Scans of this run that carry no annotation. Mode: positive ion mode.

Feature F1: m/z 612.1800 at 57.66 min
-----
(149.0446 239)
(221.0840 315)
(222.0846 88)
(223.0807 136)
(239.0947 124)
(281.0507 119)
(283.0483 95)
(285.0093 252)
(286.0096 106)
(287.0062 205)
(299.0615 156)
(301.0587 132)
(355.0694 593)
(356.0701 350)
(357.0673 999)
(402.9828 151)
(417.0341 115)
(420.9921 91)
-----

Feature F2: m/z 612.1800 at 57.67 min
-----
(221.0590 42)
(281.0720 43)
(283.0775 41)
(355.0820 560)
(356.0942 349)
(357.1113 999)
(371.1462 36)
(373.1300 62)
(579.1636 97)
(595.0940 58)
-----

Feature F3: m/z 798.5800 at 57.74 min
-----
(184.0155 414)
(185.0251 69)
(655.6348 72)
(656.6527 163)
(657.6298 999)
(738.5918 94)
(739.5887 55)
(755.5630 261)
-----

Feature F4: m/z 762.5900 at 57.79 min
-----
(184.0530 999)
(185.0248 213)
(186.0184 66)
(663.5488 128)
-----

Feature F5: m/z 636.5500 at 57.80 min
-----
(270.2320 31)
(287.1816 55)
(288.1765 84)
(289.2024 45)
(313.2555 229)
(314.2330 452)
(315.2203 249)
(362.3205 61)
(363.3346 47)
(601.5446 173)
(618.6734 80)
(619.5408 999)
(620.1584 48)
-----

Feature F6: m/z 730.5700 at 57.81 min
-----
(184.0244 40)
(337.2789 49)
(338.2990 69)
(339.2761 77)
(340.3043 45)
(364.2928 55)
(365.2714 89)
(366.2944 68)
(390.3013 147)
(391.3040 222)
(392.3122 317)
(393.2955 301)
(394.2947 186)
(589.5790 999)
(590.2941 35)
(712.6235 196)
-----

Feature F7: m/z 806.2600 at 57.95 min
-----
(163.0603 33)
(184.0731 398)
(237.0790 999)
(238.0797 288)
(239.0758 302)
(311.0981 59)
-----

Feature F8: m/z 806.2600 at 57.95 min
-----
(184.0367 33)
(237.0536 112)
(238.1270 45)
(239.0520 44)
(665.6172 39)
(756.5720 110)
(757.2549 999)
-----

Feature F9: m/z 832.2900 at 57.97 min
-----
(184.0485 68)
(355.0631 74)
(647.6314 41)
(649.5731 151)
(691.7466 41)
(755.2343 122)
(772.6218 113)
(773.5624 999)
(813.8174 37)
(814.6982 44)
-----

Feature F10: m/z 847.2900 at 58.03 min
-----
(184.0381 462)
(663.6471 38)
(664.7541 55)
(705.6462 318)
(706.7209 999)
(786.5918 103)
(787.6063 908)
(788.6290 403)
(828.9152 31)
(829.7887 40)
-----

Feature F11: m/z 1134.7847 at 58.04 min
-----
(498.5096 31)
(630.6639 291)
(648.7808 65)
(792.8323 43)
(954.8280 98)
(972.1610 43)
(972.9176 62)
(1116.8989 999)
-----

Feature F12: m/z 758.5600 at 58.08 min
-----
(184.0407 999)
(617.6125 350)
(698.5203 230)
(699.5359 150)
-----

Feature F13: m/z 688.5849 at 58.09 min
-----
(338.2975 31)
(339.2318 112)
(340.3833 40)
(341.3512 41)
(388.3520 41)
(389.3311 47)
(390.3610 43)
(431.0366 31)
(625.6205 86)
(643.5414 99)
(653.5859 137)
(670.6469 145)
(671.5997 999)
(672.6026 31)
-----

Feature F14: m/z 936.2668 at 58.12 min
-----
(267.0834 191)
(281.1333 278)
(340.9693 353)
(355.0826 999)
(371.1654 651)
(429.1287 342)
(445.1721 636)
(503.1755 112)
(518.3009 107)
(607.6846 99)
(651.6662 123)
(653.3073 115)
(836.9149 92)
(858.6471 93)
(876.7224 272)
(877.6522 366)
(904.4832 95)
(917.8088 247)
-----

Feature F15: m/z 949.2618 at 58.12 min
-----
(345.1902 205)
(401.1078 400)
(594.6912 311)
(663.5238 196)
(667.8357 298)
(669.7519 261)
(676.6492 204)
(695.6235 215)
(710.4390 286)
(810.7373 310)
(817.2845 219)
(862.0687 215)
(863.3734 207)
(889.9949 280)
(891.6633 260)
(906.1509 302)
(916.8265 608)
(932.8820 999)
-----

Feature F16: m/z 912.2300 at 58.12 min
-----
(149.0451 238)
(184.0729 265)
(281.0508 236)
(285.0093 321)
(286.0105 171)
(287.0067 332)
(299.0619 206)
(300.0624 169)
(301.0598 217)
(341.0172 182)
(343.0162 220)
(355.0700 569)
(356.0710 608)
(357.0672 999)
(358.0693 280)
(359.0348 320)
(360.0276 206)
(361.0265 320)
-----

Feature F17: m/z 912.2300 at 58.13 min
-----
(281.0151 500)
(282.0146 344)
(283.0126 473)
(340.9680 314)
(343.0047 599)
(355.0726 516)
(356.0848 343)
(357.0331 678)
(371.1555 666)
(372.1093 555)
(373.0920 791)
(430.1426 315)
(431.0749 556)
(445.1028 402)
(446.1564 617)
(447.1197 999)
(448.1161 555)
(449.1232 455)
-----

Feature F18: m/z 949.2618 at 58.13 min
-----
(354.1118 283)
(447.3844 361)
(481.1872 279)
(528.4518 349)
(604.5249 274)
(612.4139 317)
(672.8081 329)
(754.1367 377)
(831.7688 379)
(843.7994 272)
(867.4462 264)
(877.0370 534)
(879.7233 367)
(889.9272 904)
(890.7922 535)
(912.9606 471)
(931.0327 871)
(931.6906 999)
-----

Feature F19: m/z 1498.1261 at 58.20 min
-----
(605.6949 422)
(723.7562 212)
(734.7714 504)
(735.6279 605)
(736.7891 175)
(737.6184 169)
(747.6937 523)
(748.6453 364)
(749.8042 208)
(750.7301 304)
(761.7744 168)
(762.6717 661)
(763.6786 999)
(764.6489 260)
(776.7611 337)
(1424.3351 197)
(1439.0201 450)
(1466.2853 178)
-----

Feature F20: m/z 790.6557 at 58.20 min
-----
(184.0355 59)
(262.3107 91)
(264.2751 378)
(385.2850 64)
(406.3402 197)
(598.6906 40)
(605.6292 261)
(610.6461 999)
(611.4075 35)
(612.6493 145)
(628.6646 286)
(649.5634 95)
(747.5647 53)
(772.6561 44)
(790.6552 33)
-----

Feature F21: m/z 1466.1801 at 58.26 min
-----
(718.7831 41)
(719.6877 68)
(720.6396 855)
(721.6942 44)
(734.6353 162)
(746.6866 999)
(747.6830 121)
(748.6484 65)
(760.7072 162)
(903.6659 75)
(929.7100 72)
(1407.2695 53)
-----

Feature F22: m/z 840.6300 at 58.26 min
-----
(184.0055 999)
(185.0066 215)
(185.9807 43)
(655.6070 614)
(781.5834 34)
-----

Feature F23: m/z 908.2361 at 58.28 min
-----
(149.0447 106)
(223.0632 149)
(225.0431 88)
(266.9986 75)
(281.0513 244)
(285.0096 372)
(299.0617 284)
(341.0177 280)
(355.0696 999)
(359.0285 380)
(371.1015 44)
(415.0384 48)
(429.0887 95)
-----

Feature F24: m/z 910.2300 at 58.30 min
-----
(149.0443 181)
(223.0641 183)
(225.0437 132)
(281.0519 252)
(283.0488 162)
(285.0101 385)
(286.0089 157)
(287.0055 175)
(299.0611 225)
(301.0588 93)
(341.0168 209)
(343.0155 179)
(355.0697 999)
(356.0696 469)
(357.0674 654)
(359.0277 428)
(360.0302 110)
(361.0259 191)
-----

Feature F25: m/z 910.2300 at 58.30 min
-----
(266.9662 402)
(281.0934 609)
(282.9925 282)
(341.0256 477)
(343.0837 338)
(355.0903 658)
(356.0495 347)
(357.0769 473)
(371.1504 999)
(372.1638 439)
(373.1143 456)
(429.0694 381)
(430.1101 466)
(431.1699 499)
(445.1562 739)
(446.1973 573)
(447.1200 811)
(521.1938 335)
-----

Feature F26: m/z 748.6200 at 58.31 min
-----
(184.0431 999)
(185.0495 182)
(186.0263 71)
(607.6051 159)
-----

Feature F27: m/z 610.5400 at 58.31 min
-----
(149.0448 224)
(221.0841 335)
(239.0946 141)
(264.2688 49)
(266.9984 73)
(281.0511 186)
(283.2630 108)
(285.0094 419)
(299.0615 231)
(313.2737 31)
(344.9759 65)
(355.0696 999)
(400.9845 143)
(415.0368 89)
(418.9959 63)
-----

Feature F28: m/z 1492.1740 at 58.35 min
-----
(720.7708 92)
(722.8241 40)
(734.7358 231)
(735.6886 82)
(746.6616 781)
(747.6989 999)
(748.7595 663)
(759.8823 68)
(760.7054 271)
(761.7117 184)
(762.7705 104)
(773.6489 48)
(774.6926 120)
(917.8257 117)
(918.7068 106)
(929.6892 48)
(930.7039 117)
(1435.2836 128)
-----

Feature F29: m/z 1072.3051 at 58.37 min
-----
(280.9608 115)
(282.0839 122)
(341.0375 93)
(354.9966 134)
(356.0715 244)
(372.0982 96)
(429.2538 188)
(430.1399 302)
(445.3001 90)
(503.1577 106)
(638.4221 88)
(932.5477 106)
(1010.1520 103)
(1024.7816 80)
(1036.9303 132)
(1038.3204 999)
(1055.1078 200)
(1055.9403 139)
-----

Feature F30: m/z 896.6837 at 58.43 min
-----
(490.5074 147)
(564.0713 94)
(581.2458 95)
(641.5736 95)
(702.7303 93)
(711.7599 768)
(713.3544 92)
(793.0712 119)
(798.6913 92)
(819.4934 113)
(820.8541 97)
(836.2948 159)
(837.6016 639)
(838.6921 999)
(840.7467 100)
(860.4301 124)
(878.2173 130)
(878.9423 855)
-----

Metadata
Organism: Mus musculus
MS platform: LTQ Orbitrap Velos
Sample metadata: material: lung; time: 7 days; method: lipidomics LC-MS/MS positive mode, LTQ Orbitrap Velos
Project: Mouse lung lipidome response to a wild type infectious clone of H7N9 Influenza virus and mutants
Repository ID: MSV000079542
